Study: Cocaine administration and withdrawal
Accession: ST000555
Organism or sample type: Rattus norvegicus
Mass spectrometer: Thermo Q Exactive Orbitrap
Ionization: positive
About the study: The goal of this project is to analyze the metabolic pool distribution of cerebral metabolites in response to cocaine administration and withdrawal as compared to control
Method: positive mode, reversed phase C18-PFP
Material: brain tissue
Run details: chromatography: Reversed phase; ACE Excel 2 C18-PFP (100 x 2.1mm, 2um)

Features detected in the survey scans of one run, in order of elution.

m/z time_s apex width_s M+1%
86.5 299 4.9e4 4 -
166.1 299 3.4e4 19 -
269.2 300 3.2e4 4 -
972.4 300 3.1e4 3 -
195.9 301 1.0e5 13 -
326.5 301 6.7e4 2 -
171.2 301 3.4e4 11 -
232.1 301 3.0e4 5 -
898.9 301 3.0e4 5 -
195.1 301 6.3e4 4 -
300.1 301 6.2e4 3 -
187.0 301 5.9e4 19 -
258.1 301 3.7e4 3 -
216.5 301 3.4e4 3 -
930.0 301 3.2e4 4 -
890.3 301 2.8e4 5 -
97.9 302 4.4e4 17 -
234.1 302 7.2e4 4 -
271.2 302 4.3e4 3 -
248.1 302 4.0e4 3 -
199.9 302 2.8e4 2 -
330.1 303 1.2e5 2 -
335.3 303 6.5e4 3 -
239.2 303 5.2e4 6 -
533.4 303 4.0e4 2 42
217.0 303 1.2e5 2 -
563.5 303 3.8e4 3 -
956.9 303 3.4e4 1 -
528.4 303 3.0e4 5 -
357.3 303 3.0e4 5 -
904.1 303 2.9e4 2 -
145.2 303 1.1e5 3 18
334.0 303 8.5e4 2 -
389.3 303 5.0e4 3 -
391.2 303 4.4e4 3 -
373.3 303 3.6e4 4 -
339.3 304 5.5e4 2 -
310.3 304 3.4e4 2 -
284.1 304 7.7e4 3 -
520.0 304 5.6e4 4 49
104.3 304 4.4e4 21 -
519.2 304 3.5e4 4 -
333.3 304 3.4e4 4 -
262.1 305 6.7e4 3 -
905.2 305 5.6e4 3 -
525.3 305 5.0e4 3 38
267.2 305 4.4e4 6 -
202.0 305 4.2e4 26 -
400.4 305 4.0e4 3 -
539.6 305 9.2e4 2 -
545.4 305 6.5e4 2 46
454.1 305 3.9e4 2 -
503.2 305 3.2e4 3 -
523.0 305 3.0e4 8 -
570.1 306 8.1e4 2 35
426.4 306 8.0e4 2 -
571.1 306 3.3e4 3 -
181.1 306 1.2e5 29 -
296.2 306 3.6e4 4 -
216.2 306 3.1e4 10 -
229.2 307 1.1e5 3 -
283.3 307 1.0e5 3 -
186.2 307 7.5e4 17 -
244.1 307 6.8e4 4 -
95.5 307 6.6e4 12 -
277.3 307 5.8e4 6 -
251.2 307 5.4e4 8 -
228.4 307 4.5e4 3 -
230.2 307 3.4e4 2 -
215.1 307 2.9e4 9 -
245.2 307 5.5e4 4 -
268.3 307 3.5e4 5 -
275.3 307 3.4e4 3 -
265.2 307 5.5e4 4 -
243.2 307 3.9e4 5 -
242.3 307 3.4e4 4 -
264.1 307 3.2e4 5 -
276.1 307 2.9e4 17 -
354.3 308 1.1e5 3 33
359.4 308 8.7e4 2 35
225.1 308 6.2e4 3 27
185.2 308 5.6e4 19 -
259.4 308 4.1e4 4 -
236.2 308 3.9e4 4 -
382.3 308 3.7e4 6 -
621.6 308 3.4e4 4 60
223.2 308 3.4e4 18 -
241.2 308 3.1e4 9 -
237.2 308 3.1e4 10 -
353.5 308 3.0e4 3 -
428.4 308 6.6e4 2 -
377.9 308 6.4e4 3 -
322.4 308 5.6e4 3 -
670.3 308 5.0e4 1 31
344.0 308 4.4e4 5 -
384.1 308 4.4e4 3 -
377.1 308 4.4e4 3 -
327.3 308 4.0e4 4 -
668.3 308 2.9e4 4 -
383.1 309 8.5e4 3 -
646.2 309 4.3e4 3 -
180.2 309 9.1e4 10 -
297.3 309 4.8e4 7 -
182.1 309 4.5e4 21 -
466.2 309 3.7e4 4 -
116.2 310 8.4e4 28 -
320.1 310 4.4e4 3 -
294.1 310 3.5e4 3 -
220.1 310 3.3e4 10 -
650.5 310 3.2e4 2 -
153.2 310 3.1e4 21 -
387.2 310 3.0e4 7 -
393.2 310 2.9e4 7 -
574.3 310 2.9e4 4 -
612.2 310 1.3e5 2 51
235.2 310 8.4e4 2 -
150.2 310 3.1e4 18 -
642.2 311 7.5e4 3 45
342.0 311 7.4e4 2 -
679.6 311 3.7e4 2 -
431.4 311 3.7e4 3 -
249.2 311 2.8e4 9 -
533.6 311 5.5e4 3 -
611.4 311 3.5e4 5 -
539.3 311 2.8e4 4 -
196.8 311 1.2e5 16 -
456.4 311 8.2e4 2 48
167.1 311 7.1e4 25 -
281.2 311 5.7e4 3 -
298.2 311 4.5e4 5 -
160.3 311 4.1e4 9 -
119.0 311 3.9e4 17 -
257.0 311 3.8e4 4 -
282.4 311 3.7e4 17 -
603.4 311 3.5e4 9 -
163.1 311 3.4e4 19 -
219.2 311 3.2e4 3 -
207.2 311 3.1e4 10 -
231.2 311 3.1e4 8 -
258.1 311 3.0e4 5 -
103.2 312 4.5e4 16 -
256.2 312 3.1e4 10 -
284.1 312 9.4e4 2 32
315.1 312 4.3e4 2 -
365.2 312 3.6e4 3 -
590.0 312 3.3e4 8 -
213.1 312 3.2e4 10 -
314.1 313 1.1e5 2 -
319.3 313 3.9e4 3 -
270.3 313 3.0e4 9 -
269.1 313 4.8e4 9 -
268.2 313 3.5e4 2 -
737.6 313 3.1e4 2 -
406.2 313 2.9e4 4 -
313.1 314 1.3e5 2 -
278.4 314 5.7e4 4 -
392.3 314 4.5e4 4 -
422.1 314 3.9e4 3 -
387.9 314 3.6e4 2 -
460.3 314 3.5e4 2 -
465.2 314 3.3e4 3 -
440.5 314 3.0e4 3 -
367.3 314 2.8e4 9 -
289.1 314 1.2e5 2 -
461.3 314 1.1e5 2 31
463.3 314 9.1e4 2 32
420.0 314 7.6e4 3 42
445.4 314 5.7e4 3 -
429.3 314 4.1e4 3 -
413.1 314 3.1e4 5 -
329.3 314 5.4e4 5 -
299.2 315 5.3e4 3 -
612.8 315 3.0e4 2 -
339.3 315 1.1e5 2 -
272.0 315 9.6e4 2 -
205.2 315 7.7e4 15 -
646.0 315 4.4e4 4 -
198.2 316 1.1e5 15 -
338.0 316 5.0e4 2 -
302.2 316 4.6e4 8 -
265.2 316 4.1e4 6 -
191.2 316 3.8e4 7 -
256.2 316 2.8e4 5 -
200.2 316 5.9e4 5 -
538.3 316 5.5e4 2 47
399.2 316 3.9e4 3 -
227.2 316 3.1e4 6 -
491.3 316 2.9e4 2 -
200.8 316 1.2e5 23 -
164.3 316 4.8e4 6 -
274.1 316 4.3e4 7 -
251.2 316 3.5e4 7 -
604.4 316 3.0e4 5 -
346.2 317 3.7e4 4 -
619.6 317 3.3e4 3 -
204.2 317 3.0e4 8 -
340.2 317 1.2e5 2 25
345.3 317 7.6e4 3 -
105.0 318 6.7e4 19 -
203.1 318 3.5e4 25 -
